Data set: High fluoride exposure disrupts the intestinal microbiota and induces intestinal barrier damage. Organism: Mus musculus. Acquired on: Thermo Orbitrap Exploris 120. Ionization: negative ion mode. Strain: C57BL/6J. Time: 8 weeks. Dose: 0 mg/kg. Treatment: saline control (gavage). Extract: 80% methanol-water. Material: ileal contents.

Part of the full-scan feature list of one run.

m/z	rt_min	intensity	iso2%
529.7723	4.51	1.1e6	-
870.5712	4.51	9.4e5	-
479.3007	4.51	9.0e5	-
979.5906	4.51	8.2e5	-
996.6059	4.51	8.0e5	-
506.3469	4.51	8.0e5	-
437.2527	4.51	6.5e5	-
478.3163	4.51	6.4e5	-
533.2936	4.51	5.8e5	-
513.3421	4.51	5.5e5	-
500.2759	4.52	2.7e6	-
961.5797	4.52	1.9e6	-
572.3248	4.52	1.5e6	-
963.5926	4.52	1.2e6	-
527.2953	4.52	1.1e6	-
980.5892	4.52	8.3e5	-
502.2750	4.52	7.4e5	-
301.2014	4.52	7.4e5	-
217.8535	4.52	6.4e5	-
105.8394	4.52	6.2e5	-
570.3093	4.52	2.0e6	-
561.3093	4.53	3.4e6	-
283.1545	4.53	2.3e6	-
99.5034	4.53	1.2e6	-
390.1947	4.53	1.2e6	-
501.7625	4.53	1.1e6	-
923.5513	4.53	1.1e6	-
865.5512	4.53	6.8e5	-
737.5198	4.53	6.6e5	-
507.1651	4.53	6.3e5	-
97.0666	4.53	6.2e5	-
99.6149	4.53	6.0e5	-
705.9058	4.53	1.4e6	-
855.5463	4.53	7.3e5	-
204.1446	4.53	5.4e5	-
815.6670	4.54	2.5e6	-
132.9232	4.54	2.1e6	-
611.4232	4.54	1.2e6	-
446.2562	4.54	8.4e5	-
496.2491	4.54	5.7e5	-
365.0326	4.54	3.4e6	-
772.5068	4.54	8.3e5	-
90.8422	4.55	2.5e6	-
856.5925	4.55	2.1e6	-
853.5439	4.55	2.0e6	-
385.1313	4.55	2.0e6	-
363.2162	4.55	1.9e6	-
476.3004	4.55	1.2e6	-
909.0451	4.55	1.1e6	-
453.5289	4.55	6.8e5	-
899.5306	4.55	6.5e5	-
704.9027	4.55	3.7e6	-
113.3224	4.55	1.4e6	-
611.9253	4.55	1.3e6	-
548.2301	4.55	8.7e5	-
457.2253	4.55	5.4e5	-
859.5955	4.55	5.1e5	-
856.0444	4.55	5.0e5	-
771.5033	4.56	1.7e6	-
457.2955	4.56	8.4e5	-
829.5460	4.56	3.3e6	-
877.5109	4.56	9.6e5	-
560.2713	4.56	9.5e5	-
468.2654	4.56	8.5e5	-
90.1713	4.56	7.3e5	-
463.1411	4.56	5.0e5	-
452.3006	4.57	1.5e6	-
463.3053	4.57	9.2e5	-
892.4934	4.57	7.9e5	-
541.2832	4.57	7.3e5	-
223.1005	4.57	4.8e5	-
500.7594	4.57	4.4e6	-
893.5067	4.57	2.4e6	-
871.5912	4.57	1.5e6	-
869.5744	4.57	1.3e6	-
809.5190	4.57	1.1e6	-
501.3211	4.57	9.4e5	-
439.2242	4.57	8.4e5	-
381.0273	4.57	8.2e5	-
521.1843	4.57	7.8e5	-
90.3953	4.57	7.8e5	-
607.1291	4.57	7.3e5	-
351.2166	4.57	6.7e5	-
517.2827	4.58	4.0e6	-
527.2668	4.58	2.7e6	-
902.5456	4.58	1.5e6	-
523.2000	4.58	1.5e6	-
441.2396	4.58	1.1e6	-
836.5886	4.58	1.1e6	-
461.2892	4.58	9.8e5	-
342.1735	4.58	9.7e5	-
570.3400	4.58	9.0e5	-
492.7621	4.58	8.1e5	-
599.2151	4.58	7.3e5	-
594.2407	4.58	7.1e5	-
544.2645	4.58	6.8e5	-
555.2964	4.58	6.6e5	-
954.5658	4.58	5.9e5	-
469.2795	4.58	3.6e6	-
487.3051	4.58	2.2e6	-
287.2223	4.58	1.5e6	-
475.2664	4.58	9.5e5	-
925.5685	4.58	7.6e5	-
297.6147	4.58	5.4e5	-
568.3277	4.58	1.9e6	-
285.1702	4.58	1.8e6	-
895.5898	4.58	1.7e6	-
844.5842	4.58	1.1e6	-
373.1681	4.58	8.5e5	-
661.2754	4.58	7.3e5	-
603.2626	4.58	7.2e5	-
697.4084	4.58	6.5e5	-
111.0197	4.58	5.9e5	-
837.5491	4.59	2.2e6	-
823.5622	4.59	1.7e6	-
370.1683	4.59	1.2e6	-
611.4231	4.59	9.2e5	-
567.2972	4.59	7.2e5	-
204.1448	4.59	6.0e5	-
815.0608	4.59	4.3e6	-
470.2750	4.59	3.8e6	-
383.0791	4.59	9.9e5	-
520.3629	4.59	9.2e5	-
411.2019	4.59	6.1e5	-
453.2077	4.59	5.8e5	-
90.8422	4.60	3.9e6	-
453.2303	4.60	1.5e6	-
816.6987	4.60	8.1e5	-
197.1543	4.60	7.6e5	-
818.5254	4.60	6.2e5	-
129.0191	4.60	5.5e5	-
889.6046	4.60	1.7e6	-
203.8942	4.60	1.2e6	-
881.5861	4.60	1.2e6	-
847.5486	4.60	7.4e5	-
523.2200	4.60	6.9e5	-
90.9536	4.60	6.6e5	-
113.3198	4.60	6.0e5	-
946.6067	4.61	2.7e6	-
425.2895	4.61	2.3e6	-
838.5500	4.61	1.2e6	-
255.1596	4.61	1.7e6	-
481.3151	4.61	1.6e6	-
920.5909	4.61	9.6e5	-
505.2095	4.61	7.4e5	-
355.0846	4.61	6.8e5	-
446.2900	4.61	5.3e5	-
578.2423	4.62	2.6e6	-
545.3139	4.62	8.0e5	-
663.4468	4.62	7.7e5	-
881.0845	4.62	7.2e5	-
696.9057	4.62	6.5e5	-
418.2262	4.62	6.0e5	-
468.2664	4.62	5.0e5	-
558.3091	4.62	2.4e6	-
848.0478	4.62	1.0e6	-
395.0065	4.62	9.0e5	-
638.2441	4.62	8.3e5	-
410.2358	4.62	7.6e5	-
899.5502	4.63	2.1e6	-
962.6361	4.63	1.1e6	-
540.2986	4.63	1.0e6	-
897.0970	4.63	8.5e5	-
493.3165	4.63	5.5e5	-
423.2741	4.63	1.6e6	-
329.2328	4.63	8.6e5	-
555.2108	4.63	7.5e5	-
108.7376	4.63	6.0e5	-
892.5592	4.63	5.7e5	-
391.2117	4.63	5.4e5	-
316.6317	4.63	5.1e5	-
134.8943	4.64	3.9e6	-
606.3194	4.64	3.8e6	31
403.2479	4.64	3.8e6	-
439.2690	4.64	2.5e6	-
288.6189	4.64	2.5e6	-
879.5278	4.64	1.9e6	-
506.3478	4.64	1.8e6	-
491.2640	4.64	1.8e6	-
964.6146	4.64	1.2e6	-
974.5964	4.64	9.5e5	-
654.2732	4.64	8.2e5	-
512.3303	4.64	7.2e5	-
603.2627	4.64	6.8e5	-
571.2962	4.64	5.8e5	-
582.2919	4.64	5.7e5	-
569.2780	4.64	5.7e5	-
216.8533	4.64	3.5e6	-
598.2137	4.64	2.5e6	-
536.3035	4.64	2.3e6	-
462.3218	4.64	1.6e6	-
510.2887	4.64	1.0e6	-
136.8914	4.64	9.9e5	-
297.1269	4.64	8.4e5	-
305.1240	4.64	7.6e5	-
509.3111	4.64	7.5e5	-
489.3216	4.64	6.9e5	-
217.8536	4.64	6.8e5	-
295.6085	4.64	6.7e5	-
922.5725	4.64	6.6e5	-
502.2909	4.64	6.1e5	-
600.3197	4.64	6.1e5	-
594.2415	4.64	5.9e5	-
221.5867	4.64	5.3e5	-
635.3077	4.64	5.3e5	-
920.5564	4.65	7.0e5	-
937.5694	4.65	4.0e6	-
884.5867	4.65	3.8e6	-
809.5187	4.65	3.8e6	-
902.5431	4.65	3.4e6	-
877.5123	4.65	3.2e6	-
799.5351	4.65	3.2e6	-
499.7515	4.65	2.0e6	-
100.5076	4.65	1.2e6	-
942.5768	4.65	8.1e5	-
523.1992	4.65	3.6e6	-
847.5112	4.65	2.4e6	-
703.8936	4.65	1.5e6	-
202.8863	4.65	9.6e5	-
499.3162	4.65	6.4e5	-
935.5555	4.65	6.1e5	-
132.9232	4.66	3.5e6	-
90.1691	4.66	3.1e6	-
368.1892	4.66	6.6e5	-
468.2593	4.66	2.5e6	-
503.1938	4.66	7.5e5	-
869.5762	4.67	1.7e6	-
203.3900	4.67	9.9e5	-
909.0459	4.67	7.0e5	-
814.5137	4.67	3.2e6	-
556.3129	4.67	6.9e5	-
203.6407	4.67	6.9e5	-
90.3931	4.68	2.8e6	-
850.5291	4.68	2.5e6	-
331.1576	4.68	8.1e5	-
203.3841	4.68	6.2e5	-
505.2103	4.69	9.2e5	-
467.2295	4.69	7.0e5	-
346.1681	4.69	6.1e5	-
851.5414	4.69	4.4e6	46
611.4227	4.69	1.8e6	-
392.2102	4.69	1.2e6	-
90.6750	4.70	2.1e6	-
90.8422	4.70	1.8e6	-
113.3219	4.70	9.1e5	-
704.9014	4.70	1.8e6	-
523.2209	4.70	6.8e5	-
203.8934	4.70	6.6e5	-
453.0290	4.71	7.1e5	-
871.5915	4.71	2.9e6	-
448.3065	4.71	2.3e6	-
873.6060	4.71	2.2e6	-
466.2259	4.71	2.0e6	-
933.4995	4.71	1.0e6	-
962.6012	4.71	9.8e5	-
179.0557	4.71	9.0e5	-
835.5319	4.71	8.8e5	-
854.5400	4.71	8.3e5	-
856.5916	4.71	7.7e5	-
100.7315	4.71	7.5e5	-
837.5479	4.71	7.0e5	-
809.5198	4.72	2.9e6	-
831.5604	4.72	1.4e6	-
527.2189	4.72	1.3e6	-
479.3375	4.72	7.7e5	-
880.5319	4.72	6.9e5	-
124.5728	4.72	4.9e5	-
634.3044	4.72	2.5e6	-
607.1295	4.72	1.0e6	-
492.7625	4.72	8.9e5	-
896.5271	4.72	7.7e5	-
555.2110	4.72	7.1e5	-
889.6014	4.72	6.5e5	-
439.2244	4.72	5.8e5	-
500.7594	4.72	2.8e6	-
593.3589	4.72	1.9e6	-
511.3270	4.72	1.7e6	-
520.3641	4.72	1.3e6	-
534.2991	4.72	1.1e6	-
475.2666	4.72	9.6e5	-
552.2996	4.72	7.7e5	-
565.2462	4.72	7.3e5	-
377.1990	4.72	5.6e5	-
521.1834	4.72	5.5e5	-
465.3218	4.73	2.0e6	-
481.3161	4.73	1.9e6	-
476.2469	4.73	1.5e6	-
423.2738	4.73	1.4e6	-
135.8945	4.73	8.0e5	-
502.2905	4.73	7.7e5	-
311.2224	4.73	6.0e5	-
234.8194	4.73	6.0e5	-
432.2205	4.73	5.5e5	-
489.2460	4.73	4.9e5	-
598.2137	4.73	4.6e6	16
197.8075	4.73	1.7e6	-
136.8914	4.73	1.6e6	-
505.3150	4.73	1.2e6	-
540.3354	4.73	1.1e6	-
635.3083	4.73	1.0e6	-
305.6257	4.73	8.5e5	-
492.2787	4.73	7.8e5	-
377.2323	4.73	7.1e5	-
455.2470	4.73	7.1e5	-
297.6150	4.73	6.9e5	-
321.1698	4.73	5.5e5	-
963.6006	4.73	5.4e5	-
654.2730	4.73	5.2e5	-
517.3163	4.74	4.1e6	-
371.2905	4.74	1.6e6	-
661.4299	4.74	1.3e6	-
510.2887	4.74	8.5e5	-
199.8046	4.74	7.3e5	-
631.2232	4.74	5.2e5	-
298.1162	4.74	5.2e5	-
553.3368	4.74	1.5e6	-
661.2752	4.74	7.5e5	-
431.2430	4.74	5.9e5	-
90.2819	4.74	5.9e5	-
877.5822	4.75	4.0e6	-
659.4153	4.75	2.5e6	-
291.1596	4.75	2.4e6	-
513.2889	4.75	1.9e6	-
478.3166	4.75	1.6e6	-
217.8535	4.75	1.5e6	-
605.1138	4.75	9.9e5	-
270.1705	4.75	8.5e5	-
702.8872	4.75	7.7e5	-
553.1941	4.75	7.4e5	-
461.2897	4.75	7.3e5	-
214.8590	4.75	7.3e5	-
879.5962	4.75	2.4e6	-
499.7518	4.75	1.9e6	-
524.2022	4.75	1.8e6	-
386.2363	4.75	5.9e5	-
512.2702	4.75	5.8e5	-
111.0198	4.75	5.1e5	-
451.5172	4.75	4.9e5	-
894.5098	4.75	4.9e5	-
571.2361	4.75	4.9e5	-
503.1949	4.75	4.8e5	-
543.2987	4.76	4.1e6	-
90.1713	4.76	2.7e6	-
90.2829	4.76	1.3e6	-
703.8944	4.76	1.1e6	-
491.7549	4.76	7.1e5	-
200.8585	4.76	6.2e5	-
878.5165	4.76	5.9e5	-
112.8181	4.76	5.8e5	-
627.3526	4.76	3.1e6	-
90.5069	4.76	1.3e6	-
837.5479	4.76	1.1e6	-
446.2899	4.76	1.1e6	-
999.6289	4.76	1.0e6	-
997.6153	4.76	8.8e5	-
836.5362	4.76	5.0e5	-
90.3954	4.77	2.6e6	-
313.2378	4.77	2.0e6	-
629.3676	4.77	1.9e6	-
880.6010	4.77	1.2e6	-
394.1684	4.77	9.2e5	-
851.5350	4.77	8.0e5	-
90.7308	4.77	7.1e5	-
378.2317	4.77	7.0e5	-
477.2498	4.77	5.9e5	-
567.3174	4.77	1.6e6	-
90.6193	4.77	1.2e6	-
827.5283	4.77	1.1e6	-
425.2900	4.77	8.7e5	-
112.8185	4.77	5.2e5	-
829.5450	4.78	1.8e6	-
801.5502	4.78	9.8e5	-
928.6506	4.78	8.4e5	-
470.2758	4.78	8.3e5	-
526.3213	4.78	7.7e5	-
691.2682	4.78	7.5e5	-
799.5345	4.78	7.3e5	-
595.2749	4.78	7.1e5	-
218.8520	4.78	5.2e5	-
372.1841	4.78	3.5e6	-
421.2586	4.78	3.4e6	-
439.2691	4.78	1.6e6	-
964.6144	4.78	1.2e6	-
594.2411	4.78	7.3e5	-
963.6000	4.78	7.0e5	-
645.3267	4.78	6.6e5	-
871.2805	4.78	6.4e5	-
620.2882	4.79	1.0e6	-
393.2637	4.79	8.1e5	-
884.5713	4.79	7.0e5	-
503.3004	4.79	6.2e5	-
536.3027	4.79	1.0e6	-
260.1083	4.79	9.3e5	-
289.1204	4.79	8.9e5	-
521.1839	4.79	8.5e5	-
886.5855	4.79	7.4e5	-
476.3010	4.79	5.1e5	-
563.2308	4.79	3.4e6	17
321.2064	4.79	1.7e6	-
654.2727	4.80	2.7e6	-
